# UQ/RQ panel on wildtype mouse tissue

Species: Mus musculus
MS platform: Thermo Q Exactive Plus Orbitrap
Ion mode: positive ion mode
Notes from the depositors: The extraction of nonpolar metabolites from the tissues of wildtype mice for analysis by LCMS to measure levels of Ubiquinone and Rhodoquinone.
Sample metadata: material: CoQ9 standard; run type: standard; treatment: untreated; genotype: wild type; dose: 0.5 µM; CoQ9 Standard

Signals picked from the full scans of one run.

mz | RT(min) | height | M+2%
929.676 | 8.32 | 5.7e4 | -
785.573 | 8.32 | 4.6e4 | -
916.690 | 8.32 | 4.5e4 | -
841.695 | 8.32 | 4.5e4 | -
799.577 | 8.32 | 4.4e4 | -
811.569 | 8.32 | 4.2e4 | -
928.710 | 8.32 | 4.2e4 | -
947.702 | 8.32 | 3.9e4 | -
839.662 | 8.35 | 4.1e4 | -
947.693 | 8.38 | 3.9e4 | -
926.710 | 8.38 | 3.8e4 | -
923.761 | 8.40 | 1.3e5 | -
925.716 | 8.40 | 6.2e4 | -
813.604 | 8.40 | 4.1e4 | -
839.655 | 8.40 | 3.9e4 | -
899.744 | 8.41 | 3.8e4 | -
839.663 | 8.41 | 3.8e4 | -
925.698 | 8.42 | 6.6e4 | -
839.648 | 8.42 | 4.1e4 | -
841.690 | 8.43 | 5.7e4 | -
903.669 | 8.43 | 3.9e4 | -
863.648 | 8.48 | 3.9e4 | -
879.627 | 8.49 | 4.9e4 | -
841.686 | 8.51 | 4.5e4 | -
863.658 | 8.53 | 4.2e4 | -
945.715 | 8.55 | 3.8e4 | -
867.703 | 8.55 | 1.9e5 | -
885.696 | 8.55 | 1.5e5 | -
912.717 | 8.55 | 1.5e5 | -
939.740 | 8.55 | 1.2e5 | -
879.651 | 8.55 | 5.9e4 | -
949.688 | 8.55 | 5.4e4 | -
811.578 | 8.55 | 4.9e4 | -
863.646 | 8.55 | 4.7e4 | -
928.716 | 8.55 | 4.5e4 | -
865.685 | 8.56 | 1.3e5 | -
916.689 | 8.56 | 5.2e4 | -
926.704 | 8.56 | 5.0e4 | -
855.641 | 8.56 | 4.3e4 | -
890.658 | 8.56 | 4.0e4 | -
925.716 | 8.58 | 7.2e4 | -
610.593 | 8.58 | 5.8e4 | -
863.655 | 8.58 | 5.4e4 | -
785.574 | 8.58 | 5.0e4 | -
799.578 | 8.58 | 4.8e4 | -
813.608 | 8.58 | 4.6e4 | -
890.661 | 8.59 | 4.2e4 | -
879.650 | 8.59 | 5.2e4 | -
879.626 | 8.61 | 6.4e4 | -
841.693 | 8.61 | 5.3e4 | -
839.663 | 8.61 | 4.7e4 | -
947.694 | 8.61 | 4.4e4 | -
899.732 | 8.62 | 5.4e4 | -
890.663 | 8.63 | 3.9e4 | -
923.748 | 8.64 | 1.1e5 | -
890.686 | 8.65 | 3.8e4 | -
926.716 | 8.65 | 4.1e4 | -
890.659 | 8.67 | 4.3e4 | -
923.745 | 8.69 | 8.6e4 | -
925.697 | 8.71 | 8.3e4 | -
924.766 | 8.71 | 7.6e4 | -
941.726 | 8.71 | 7.1e4 | -
855.640 | 8.71 | 5.9e4 | -
879.652 | 8.71 | 5.6e4 | -
953.719 | 8.71 | 5.4e4 | 58
785.572 | 8.71 | 5.0e4 | -
928.715 | 8.71 | 4.7e4 | -
787.586 | 8.71 | 4.6e4 | -
903.670 | 8.71 | 4.5e4 | -
839.662 | 8.71 | 4.4e4 | -
773.569 | 8.71 | 4.4e4 | -
952.711 | 8.71 | 4.1e4 | -
872.763 | 8.71 | 4.0e4 | -
947.696 | 8.71 | 3.8e4 | -
923.761 | 8.75 | 1.2e5 | -
811.578 | 8.75 | 4.7e4 | -
903.669 | 8.75 | 4.4e4 | -
879.652 | 8.76 | 4.8e4 | -
855.643 | 8.76 | 4.1e4 | -
899.748 | 8.76 | 3.8e4 | -
925.698 | 8.76 | 5.8e4 | -
879.626 | 8.80 | 4.3e4 | -
903.646 | 8.81 | 4.0e4 | -
925.697 | 8.81 | 6.5e4 | -
929.676 | 8.81 | 4.6e4 | -
899.730 | 8.81 | 3.8e4 | -
813.604 | 8.81 | 3.8e4 | -
879.651 | 8.81 | 4.3e4 | -
949.683 | 8.82 | 4.6e4 | -
841.698 | 8.85 | 4.3e4 | -
925.699 | 8.86 | 7.1e4 | -
887.694 | 8.86 | 5.7e4 | -
899.747 | 8.86 | 4.6e4 | -
641.360 | 8.86 | 4.1e4 | -
869.718 | 8.86 | 1.6e5 | -
918.711 | 8.86 | 1.1e5 | -
924.765 | 8.86 | 6.7e4 | -
879.626 | 8.86 | 5.9e4 | -
949.689 | 8.86 | 5.0e4 | -
610.596 | 8.86 | 5.0e4 | -
799.581 | 8.86 | 4.3e4 | -
890.660 | 8.86 | 4.2e4 | -
945.724 | 8.87 | 3.9e4 | -
841.679 | 8.87 | 4.2e4 | -
926.704 | 8.89 | 4.5e4 | -
887.695 | 8.90 | 7.0e4 | -
811.578 | 8.90 | 4.8e4 | -
855.650 | 8.90 | 4.5e4 | -
872.762 | 8.90 | 4.0e4 | -
929.675 | 8.92 | 5.2e4 | -
813.608 | 8.92 | 4.4e4 | -
839.665 | 8.92 | 3.9e4 | -
925.717 | 8.92 | 6.4e4 | -
799.577 | 8.93 | 4.8e4 | -
839.657 | 8.94 | 4.3e4 | -
709.510 | 8.95 | 3.9e4 | -
923.760 | 8.97 | 1.3e5 | -
887.695 | 8.97 | 7.1e4 | -
943.720 | 8.97 | 5.7e4 | 74
879.652 | 8.97 | 5.3e4 | -
899.736 | 8.97 | 4.9e4 | -
811.577 | 8.97 | 4.7e4 | -
947.697 | 8.97 | 4.4e4 | -
893.715 | 8.97 | 3.4e5 | -
909.697 | 8.97 | 3.1e5 | -
919.728 | 8.97 | 2.3e5 | -
922.750 | 8.97 | 1.2e5 | -
938.733 | 8.97 | 1.1e5 | -
915.702 | 8.97 | 1.1e5 | -
868.708 | 8.97 | 1.1e5 | -
898.756 | 8.97 | 9.1e4 | -
927.704 | 8.97 | 6.0e4 | -
951.698 | 8.97 | 5.5e4 | -
863.650 | 8.97 | 5.4e4 | -
857.665 | 8.97 | 4.9e4 | -
799.571 | 8.97 | 4.7e4 | -
610.596 | 8.97 | 4.6e4 | -
801.596 | 8.97 | 4.1e4 | -
621.434 | 8.97 | 3.8e4 | -
925.700 | 8.97 | 7.1e4 | -
879.626 | 8.98 | 5.1e4 | -
925.713 | 9.00 | 5.8e4 | -
879.651 | 9.01 | 5.2e4 | -
899.728 | 9.01 | 4.1e4 | -
927.702 | 9.04 | 5.4e4 | -
799.577 | 9.04 | 4.0e4 | -
903.643 | 9.04 | 4.2e4 | -
813.606 | 9.06 | 3.8e4 | -
926.708 | 9.09 | 4.0e4 | -
879.624 | 9.10 | 4.6e4 | -
879.627 | 9.13 | 4.4e4 | -
951.703 | 9.13 | 4.3e4 | -
925.697 | 9.13 | 6.6e4 | -
879.652 | 9.13 | 4.8e4 | -
947.691 | 9.13 | 4.5e4 | -
610.597 | 9.13 | 4.2e4 | -
945.722 | 9.13 | 3.8e4 | -
903.668 | 9.13 | 3.8e4 | -
951.695 | 9.16 | 4.3e4 | -
951.701 | 9.18 | 5.2e4 | -
787.586 | 9.18 | 4.0e4 | -
926.700 | 9.18 | 3.9e4 | -
863.655 | 9.18 | 4.3e4 | -
785.572 | 9.18 | 4.0e4 | -
899.724 | 9.19 | 4.5e4 | -
879.652 | 9.19 | 4.9e4 | -
903.643 | 9.19 | 4.3e4 | -
943.723 | 9.22 | 4.2e4 | -
924.764 | 9.22 | 6.1e4 | -
799.574 | 9.22 | 4.4e4 | -
899.729 | 9.22 | 4.0e4 | -
799.583 | 9.22 | 3.8e4 | -
925.712 | 9.27 | 6.1e4 | -
925.698 | 9.28 | 7.4e4 | -
811.579 | 9.28 | 4.8e4 | -
863.656 | 9.28 | 4.8e4 | -
813.607 | 9.28 | 4.8e4 | -
610.595 | 9.28 | 4.4e4 | -
928.717 | 9.28 | 4.0e4 | -
799.576 | 9.28 | 4.0e4 | -
945.724 | 9.28 | 3.9e4 | -
903.645 | 9.29 | 3.8e4 | -
879.625 | 9.30 | 4.4e4 | -
927.710 | 9.32 | 3.8e4 | -
949.689 | 9.33 | 4.5e4 | -
925.709 | 9.34 | 7.6e4 | -
951.699 | 9.34 | 5.5e4 | -
855.643 | 9.34 | 5.0e4 | -
863.650 | 9.34 | 4.1e4 | -
872.760 | 9.34 | 3.9e4 | -
813.599 | 9.35 | 4.1e4 | -
899.742 | 9.37 | 4.3e4 | -
925.697 | 9.38 | 5.9e4 | -
610.597 | 9.38 | 4.2e4 | -
855.641 | 9.38 | 3.9e4 | -
925.713 | 9.41 | 5.3e4 | -
879.651 | 9.42 | 3.9e4 | -
879.651 | 9.47 | 4.5e4 | -
811.582 | 9.47 | 4.0e4 | -
855.637 | 9.48 | 4.2e4 | -
899.739 | 9.49 | 4.1e4 | -
879.626 | 9.50 | 4.5e4 | -
890.662 | 9.50 | 4.0e4 | -
855.644 | 9.50 | 4.4e4 | -
925.699 | 9.51 | 8.2e4 | -
887.695 | 9.51 | 7.0e4 | -
953.720 | 9.51 | 4.8e4 | -
903.670 | 9.51 | 4.2e4 | -
665.460 | 9.52 | 4.1e4 | -
924.766 | 9.55 | 6.3e4 | -
927.703 | 9.55 | 6.0e4 | -
943.719 | 9.55 | 5.0e4 | 78
899.726 | 9.55 | 4.9e4 | -
799.575 | 9.55 | 4.8e4 | -
879.651 | 9.55 | 4.7e4 | -
863.650 | 9.55 | 4.7e4 | -
813.606 | 9.55 | 4.3e4 | -
872.762 | 9.55 | 3.9e4 | -
855.649 | 9.57 | 4.0e4 | -
899.744 | 9.58 | 4.4e4 | -
610.592 | 9.58 | 4.1e4 | -
890.657 | 9.58 | 3.9e4 | -
925.699 | 9.59 | 6.5e4 | -
949.688 | 9.59 | 4.4e4 | -
785.574 | 9.59 | 4.3e4 | -
839.651 | 9.63 | 3.9e4 | -
863.651 | 9.63 | 4.3e4 | -
926.702 | 9.63 | 4.1e4 | -
929.676 | 9.66 | 4.4e4 | -
610.595 | 9.66 | 4.1e4 | -
811.576 | 9.66 | 4.1e4 | -
941.727 | 9.66 | 5.6e4 | -
610.605 | 9.66 | 4.2e4 | -
927.700 | 9.69 | 4.3e4 | -
925.692 | 9.69 | 4.9e4 | -
601.530 | 9.71 | 4.8e4 | -
652.451 | 9.71 | 4.0e4 | 16
910.719 | 9.72 | 4.6e4 | -
814.641 | 9.72 | 5.3e4 | -
631.784 | 9.72 | 3.9e4 | -
632.773 | 9.73 | 5.4e4 | 23
601.523 | 9.74 | 5.5e4 | -
789.623 | 9.75 | 3.8e4 | -
788.619 | 9.76 | 7.4e4 | -
760.584 | 9.76 | 6.5e4 | -
786.601 | 9.77 | 6.7e4 | -
836.541 | 9.78 | 4.9e4 | -
812.529 | 9.80 | 4.1e4 | -
909.546 | 10.01 | 4.7e4 | -
663.454 | 10.25 | 7.4e5 | 13
647.460 | 10.25 | 3.3e5 | 13
641.367 | 10.25 | 1.2e5 | -
680.482 | 10.25 | 1.1e5 | -
685.390 | 10.25 | 9.8e4 | -
708.506 | 10.25 | 9.2e4 | -
729.419 | 10.25 | 9.0e4 | -
625.395 | 10.25 | 7.2e4 | -
669.420 | 10.25 | 5.7e4 | -
713.446 | 10.25 | 5.0e4 | -
701.410 | 10.25 | 4.6e4 | -
647.460 | 10.53 | 8.2e4 | -
663.455 | 10.57 | 1.4e5 | -
701.410 | 10.66 | 4.3e4 | -
648.464 | 10.72 | 4.5e4 | -
663.455 | 10.79 | 6.8e5 | 13
647.460 | 10.79 | 4.0e5 | 10
680.481 | 10.79 | 1.2e5 | 11
708.508 | 10.79 | 9.3e4 | -
857.759 | 10.79 | 6.0e4 | -
855.746 | 10.79 | 4.8e4 | -
601.523 | 10.79 | 4.6e4 | -
641.366 | 10.79 | 5.6e4 | -
729.419 | 10.79 | 4.0e4 | -
647.460 | 10.85 | 9.2e4 | -
663.455 | 10.87 | 2.1e5 | -
701.410 | 10.92 | 5.1e4 | -
663.455 | 11.06 | 7.0e5 | 13
647.460 | 11.06 | 3.5e5 | 3
680.481 | 11.06 | 1.1e5 | 11
708.507 | 11.06 | 8.7e4 | -
641.367 | 11.06 | 3.8e4 | -
701.410 | 11.08 | 4.1e4 | 24
647.460 | 11.15 | 7.4e4 | -
663.455 | 11.27 | 8.3e5 | 13
647.460 | 11.27 | 4.7e5 | 11
680.482 | 11.27 | 1.5e5 | 10
708.508 | 11.27 | 1.2e5 | -
641.367 | 11.27 | 8.2e4 | -
857.759 | 11.27 | 5.6e4 | -
729.419 | 11.27 | 5.6e4 | -
601.524 | 11.27 | 4.6e4 | -
625.394 | 11.27 | 4.4e4 | -
855.745 | 11.27 | 4.4e4 | -
669.419 | 11.27 | 3.9e4 | -
701.410 | 11.29 | 4.7e4 | -
647.460 | 11.35 | 7.8e4 | -
663.455 | 11.37 | 1.8e5 | -
